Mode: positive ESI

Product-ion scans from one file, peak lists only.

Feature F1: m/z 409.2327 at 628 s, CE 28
# high, > 20 %
109.1008, 142.1752, 149.0593, 197.1278, 215.1384, 227.1383, 253.1539, 345.2159, 363.2266, 391.1843, 409.2303
# mid, 5–20 %
95.0852, 121.0645, 345.1796, 363.1902, 365.2906

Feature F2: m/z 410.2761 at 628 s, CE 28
# high, > 20 %
346.2199, 364.2303, 365.2174, 410.2747
# mid, 5–20 %
142.1750, 197.1278, 198.1313, 253.1537, 254.1574, 366.2939, 392.2049
# low, ≤ 5 %
84.0806, 86.0962, 107.0854, 127.0863, 131.0853, 149.0955, 150.0991, 151.0862, 182.1169, 215.1385, 216.1418, 227.1384, 228.1417, 307.1754, 337.1856, 363.2268

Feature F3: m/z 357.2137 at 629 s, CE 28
# high, > 20 %
123.1165, 143.0938, 202.1069, 216.1225, 250.1537, 357.2137
# mid, 5–20 %
81.0697, 84.0806, 99.0438, 115.0387, 129.1019, 145.0492, 159.0648, 184.1328, 215.1385, 287.0054, 339.0503
# low, ≤ 5 %
73.0466, 102.0911, 142.1757, 197.1278

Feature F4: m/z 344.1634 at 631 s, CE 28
# high, > 20 %
102.0369, 130.0317, 197.1278, 326.1519, 344.1630
# mid, 5–20 %
84.0805, 86.0962, 129.1018, 136.0423, 164.1065, 215.1384, 225.1226, 326.0186

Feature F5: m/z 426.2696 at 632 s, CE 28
# high, > 20 %
408.2370, 409.9006, 426.2694
# mid, 5–20 %
142.1743, 169.0966, 212.1640, 326.2064, 347.1592, 381.2126, 390.2266, 407.9215, 408.9010, 410.8801, 410.8984, 411.8798
# low, ≤ 5 %
129.1019, 142.0859, 197.1278, 381.1648, 408.9191, 412.8766

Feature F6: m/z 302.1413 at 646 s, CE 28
# high, > 20 %
121.1009, 131.0852, 136.0423, 149.0957, 176.0701, 177.0780, 190.1383, 284.1307, 302.1382
# mid, 5–20 %
67.0540, 74.0962, 79.0541, 86.0962, 90.0370, 91.0540, 93.0697, 95.0853, 105.0696, 118.0318, 123.0801, 129.1019, 138.0910, 139.1114, 167.1062, 181.1330, 226.1585
# low, ≤ 5 %
102.0911, 119.0853, 142.1751

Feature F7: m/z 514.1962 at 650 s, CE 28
# high, > 20 %
164.1066, 196.0786, 269.0948, 324.1369, 367.1428, 471.1899, 514.1958
# mid, 5–20 %
120.0805, 129.1019, 134.0961, 177.1018, 221.1102, 239.0843, 253.1540, 308.0903, 342.1476, 361.2309, 379.2220, 396.1581, 453.1794, 496.2656
# low, ≤ 5 %
82.0650, 136.1118, 142.1761, 146.0961, 155.0812, 166.0681, 174.1597, 197.1279, 198.0943, 207.1123, 282.1263, 300.1910, 439.1639, 451.2066, 454.1632

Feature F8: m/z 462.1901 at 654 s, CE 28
# high, > 20 %
197.1279, 215.1384, 248.0581, 341.0171, 462.1898
# mid, 5–20 %
73.0466, 88.0213, 134.0267, 136.0423, 149.0445, 227.1384, 230.0475, 309.1436, 333.1470, 359.0276, 429.0878, 444.1794, 445.1191

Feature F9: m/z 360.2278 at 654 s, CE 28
# high, > 20 %
87.0438, 118.0648, 146.0960, 227.1384, 297.1589, 315.1694, 360.2274
# mid, 5–20 %
89.0595, 129.0695, 131.0709, 131.0852, 195.1122, 219.1222, 253.1540, 307.1744, 342.2168
# low, ≤ 5 %
74.0962, 91.0540, 105.0696, 109.1009, 110.0598, 112.0390, 113.0594, 120.0805, 132.0804, 165.1098, 175.0960, 197.1279, 225.1228, 269.1276, 283.1744, 342.1562

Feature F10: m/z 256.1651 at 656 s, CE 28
# high, > 20 %
73.0282, 111.0550, 112.0583, 138.1274, 163.0861, 164.0895, 192.0843, 195.1221, 196.0963, 220.0791, 256.1649
# mid, 5–20 %
67.0540, 74.0962, 89.0595, 99.0550, 105.0696, 133.0644, 133.1007, 142.1763, 150.0909, 157.1007, 161.0956, 166.1051, 170.9846, 175.1112, 179.1061, 191.0810, 193.1215, 197.1278, 203.1060, 210.0949, 221.1167, 238.0898, 238.1067, 238.1431, 238.1543

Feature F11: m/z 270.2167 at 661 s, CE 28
# high, > 20 %
111.0551, 113.0707, 139.0499, 156.0765, 181.1332, 207.1124, 225.1229, 225.1592, 270.2167
# mid, 5–20 %
83.0602, 98.0963, 99.0551, 116.1068, 119.0853, 137.0958, 141.0655, 165.0906, 169.0967, 174.1486, 179.1175, 211.0960, 224.1389, 235.1072, 252.1337, 253.1178, 253.1639
# low, ≤ 5 %
89.0595, 91.0540, 153.1019, 164.1066, 195.1221, 197.1280, 232.1903

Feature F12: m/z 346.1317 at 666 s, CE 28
# high, > 20 %
89.0595, 105.0332, 165.0905, 173.0592, 181.0966, 301.1538, 329.2055
# mid, 5–20 %
90.0628, 91.0540, 91.0637, 119.0852, 129.1019, 131.0851, 133.0855, 134.0889, 135.0896, 136.0423, 137.0957, 142.1751, 147.0801, 182.1045, 183.1122, 197.1278, 198.1313, 211.0959, 216.1013, 225.1227, 245.1277, 282.1798, 328.1203, 328.1900, 346.1303
# low, ≤ 5 %
179.1170, 282.1150, 283.1434, 328.2014

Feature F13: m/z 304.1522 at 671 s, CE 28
# high, > 20 %
99.0550, 150.0910, 165.1018, 193.0967, 270.1441, 304.1498
# mid, 5–20 %
67.0541, 69.0697, 81.0697, 85.0646, 109.1009, 122.0961, 139.0862, 143.0812, 152.1066, 157.0968, 167.1175, 169.0967, 185.1280, 195.1123, 197.1279, 211.1072, 229.1177, 286.1420
# low, ≤ 5 %
85.0394, 111.0550, 113.0594, 113.0706, 153.1019, 176.0701

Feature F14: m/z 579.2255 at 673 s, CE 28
# high, > 20 %
197.1279, 274.1575, 294.1415, 308.1208, 450.1828, 579.2244
# mid, 5–20 %
196.1438, 223.1047, 231.0427, 233.0889, 256.1470, 272.1419, 272.1595, 282.0891, 306.1296, 308.0901, 308.1848, 323.0757, 341.0861, 432.1722, 504.1932, 561.2144

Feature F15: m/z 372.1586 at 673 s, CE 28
# high, > 20 %
73.0466, 227.1384, 356.0691, 372.1579
# mid, 5–20 %
209.1279, 269.9769, 285.0088, 286.0082
# low, ≤ 5 %
74.0462, 109.1009, 137.0957, 181.1330, 184.1327, 197.1279, 268.9777

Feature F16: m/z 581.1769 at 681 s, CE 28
# high, > 20 %
281.0813, 581.1762
# mid, 5–20 %
142.1754, 224.0600, 238.0756, 279.0656, 282.0891, 294.1415, 310.1156, 311.0316, 325.0710, 343.0816
# low, ≤ 5 %
210.0080, 210.0444, 222.0443, 236.0600, 266.0578, 266.1167, 283.0368, 297.0761, 299.0919, 308.1571, 309.1607, 310.1062, 310.1635, 326.0787, 341.1024, 383.0768, 409.0797, 411.1441, 425.1228, 465.1420, 509.1913, 522.1633, 537.1855, 563.1666

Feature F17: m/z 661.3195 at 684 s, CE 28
# high, > 20 %
148.0424, 197.1280, 227.1385, 255.1334, 272.1599, 390.1687
# mid, 5–20 %
207.1124, 225.1229, 226.1546, 372.1581
# low, ≤ 5 %
179.1176, 243.1335

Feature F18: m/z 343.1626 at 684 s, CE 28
# high, > 20 %
99.0550, 109.1009, 143.0811, 150.0910, 165.1018, 193.0967, 195.1123, 197.1279, 210.0444, 270.1441, 272.1598, 284.1598, 325.0711, 343.1605
# mid, 5–20 %
67.0541, 74.0962, 85.0394, 85.0646, 113.0706, 122.0961, 127.0863, 139.0862, 152.1066, 153.1018, 157.0968, 170.0807, 171.1123, 185.1280, 188.0913, 222.0444, 225.1228, 252.1336, 268.1285, 279.0658, 297.0762, 325.2559

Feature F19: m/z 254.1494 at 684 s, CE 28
# high, > 20 %
113.0706, 197.1279, 226.1544, 254.1493
# mid, 5–20 %
179.1175
# low, ≤ 5 %
209.1279

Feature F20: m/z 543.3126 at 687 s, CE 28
# high, > 20 %
197.1280, 272.1598
# mid, 5–20 %
226.1546

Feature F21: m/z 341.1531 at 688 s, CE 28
# high, > 20 %
136.0423, 142.1752, 147.0800, 164.1065, 227.1384, 293.1488, 323.1588
# mid, 5–20 %
90.0370, 97.0282, 109.1010, 118.0318, 197.1281, 206.1169, 209.1278, 282.1151, 305.1487, 311.1591, 323.1414, 341.1558

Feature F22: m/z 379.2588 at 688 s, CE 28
# high, > 20 %
379.2582
# mid, 5–20 %
162.0909, 243.0870, 244.0903, 245.0937, 306.1416, 361.2197
# low, ≤ 5 %
59.0490, 70.0650, 106.0649, 119.0852, 129.1019, 166.0470, 172.0865, 197.1279, 215.1385, 221.1279, 290.1937, 308.2043, 317.1935, 362.1592

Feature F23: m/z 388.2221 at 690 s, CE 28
# high, > 20 %
89.0595, 133.0857, 371.2272
# mid, 5–20 %
146.0267, 177.1119, 348.9342
# low, ≤ 5 %
283.1747, 327.2009, 388.2224

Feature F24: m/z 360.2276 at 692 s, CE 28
# high, > 20 %
74.0962, 75.0551, 179.1174, 213.1228, 225.1228, 286.1753, 287.1790, 360.2274
# mid, 5–20 %
58.0650, 75.0996, 109.1009, 113.0706, 129.1019, 142.1736, 146.0960, 195.1123, 197.1279, 227.1383, 228.1417, 244.1325, 268.1648, 269.1684, 289.1905, 342.2168, 342.2632
# low, ≤ 5 %
86.0962, 146.0267, 152.1066, 198.1314, 207.1123, 315.1734

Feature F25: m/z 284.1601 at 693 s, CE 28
# high, > 20 %
109.1009, 195.1123, 266.1492, 284.1597
# mid, 5–20 %
97.0394, 111.0550, 152.1066, 153.1018, 165.1018, 170.1171, 177.1018, 194.1282, 207.1122, 212.1388, 225.1227
# low, ≤ 5 %
67.0541, 99.0550

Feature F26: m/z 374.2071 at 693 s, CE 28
# high, > 20 %
88.0214, 114.0369, 129.1019, 160.0423, 197.1280, 215.1385, 223.1436, 241.1541, 255.1571, 314.1339, 328.1681, 374.2060
# mid, 5–20 %
74.0963, 84.0806, 109.1009, 134.0267, 142.1753, 155.0812, 179.1173, 195.1124, 213.1228, 227.1384, 239.1383, 242.1533, 246.1483, 257.1489, 258.1119, 258.1483, 273.1262, 294.1805, 302.1341, 303.1694, 303.2060, 314.0310, 341.0901, 356.1631

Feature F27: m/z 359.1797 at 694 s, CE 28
# high, > 20 %
227.1384, 323.1593, 341.1698
# mid, 5–20 %
74.0963, 97.0282, 197.1279, 215.1384, 293.1488, 305.1487, 311.1593, 314.1702, 359.1805
# low, ≤ 5 %
109.1009, 209.1279

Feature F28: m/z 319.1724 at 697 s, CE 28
# high, > 20 %
259.1282
# mid, 5–20 %
99.0550, 113.0707, 152.1066, 155.0811, 169.0967, 195.1123, 213.1228, 225.1228, 241.1177, 247.1282, 319.1721
# low, ≤ 5 %
109.1009, 177.1018

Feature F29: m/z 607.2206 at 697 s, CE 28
# high, > 20 %
478.1778, 532.1882, 607.2202
# mid, 5–20 %
197.1279, 224.1388, 231.0428, 300.1368, 302.1525
# low, ≤ 5 %
177.0324, 185.0375, 196.1439, 274.1576, 375.1512, 589.2098

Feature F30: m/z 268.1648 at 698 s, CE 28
# high, > 20 %
268.1648
# mid, 5–20 %
73.0282, 89.0595, 131.0335, 136.0614, 180.1378, 193.0966, 196.1439, 197.1279, 233.0649, 240.1700
# low, ≤ 5 %
45.0334, 57.0333, 67.0541, 74.0316, 90.0628, 95.0853, 103.0387, 130.9661, 133.0856, 134.0890, 134.0961, 136.1117, 142.1743, 153.1382, 164.1065, 165.1018, 179.1174, 223.1435, 225.1590, 240.1516, 250.1796
